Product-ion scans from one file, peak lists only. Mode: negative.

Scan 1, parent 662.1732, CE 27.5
mz 59.014; h 2 / mz 116.051; h 3 / mz 160.041; h 100 / mz 204.030; h 2 / mz 366.083; h 5 / mz 662.173; h 13

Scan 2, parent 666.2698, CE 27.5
mz 53.085; h 29 / mz 59.014; h 61 / mz 61.988; h 100 / mz 138.152; h 29 / mz 228.781; h 31 / mz 247.992; h 30 / mz 372.405; h 37 / mz 377.289; h 33 / mz 441.869; h 35 / mz 666.269; h 61

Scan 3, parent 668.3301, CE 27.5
mz 61.988; h 100

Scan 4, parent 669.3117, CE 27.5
mz 59.014; h 100 / mz 70.080; h 3 / mz 71.014; h 3 / mz 96.993; h 3 / mz 101.024; h 2 / mz 141.017; h 53 / mz 197.118; h 3 / mz 207.103; h 4 / mz 209.118; h 3 / mz 275.062; h 2 / mz 291.197; h 3 / mz 373.196; h 2 / mz 651.302; h 3 / mz 669.305; h 7

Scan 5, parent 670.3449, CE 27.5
mz 61.988; h 100

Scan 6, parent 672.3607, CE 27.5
mz 61.988; h 100

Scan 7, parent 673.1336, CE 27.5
mz 59.014; h 65 / mz 61.988; h 100 / mz 71.014; h 38 / mz 101.024; h 40 / mz 101.976; h 28 / mz 152.997; h 32 / mz 161.185; h 29 / mz 171.103; h 87 / mz 187.098; h 30 / mz 209.118; h 42 / mz 223.134; h 52

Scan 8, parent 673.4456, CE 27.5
mz 65.261; h 59 / mz 67.537; h 51 / mz 70.274; h 65 / mz 70.277; h 100 / mz 73.230; h 52 / mz 74.580; h 61 / mz 109.199; h 62 / mz 135.109; h 57 / mz 155.375; h 86 / mz 273.366; h 66 / mz 376.931; h 70 / mz 658.222; h 58

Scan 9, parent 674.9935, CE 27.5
mz 59.014; h 58 / mz 69.070; h 3 / mz 174.993; h 29 / mz 201.025; h 4 / mz 217.003; h 100 / mz 359.014; h 10 / mz 374.992; h 58 / mz 532.982; h 12

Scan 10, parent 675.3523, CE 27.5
mz 57.011; h 70 / mz 59.014; h 91 / mz 70.917; h 83 / mz 79.924; h 51 / mz 171.103; h 100 / mz 218.034; h 54 / mz 277.218; h 53 / mz 362.944; h 63 / mz 641.458; h 61 / mz 675.348; h 62

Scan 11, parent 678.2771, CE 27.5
mz 59.014; h 100 / mz 81.035; h 2 / mz 83.050; h 5 / mz 121.030; h 52 / mz 225.161; h 3 / mz 255.031; h 2 / mz 283.025; h 6 / mz 284.028; h 5 / mz 299.019; h 4 / mz 431.093; h 2 / mz 526.207; h 3

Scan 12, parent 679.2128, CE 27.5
mz 59.014; h 3 / mz 98.025; h 18 / mz 111.996; h 4 / mz 126.012; h 4 / mz 175.040; h 2 / mz 191.056; h 4 / mz 193.051; h 3 / mz 197.049; h 3 / mz 223.028; h 26 / mz 225.044; h 24 / mz 255.103; h 2 / mz 264.087; h 4 / mz 269.034; h 100 / mz 270.036; h 4

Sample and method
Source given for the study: Aconitum carmichaelii
Acquired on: Q Exactive
Project: Reference metabolome of Aconitum carmichaelii, several tissues, redundant spectra removed
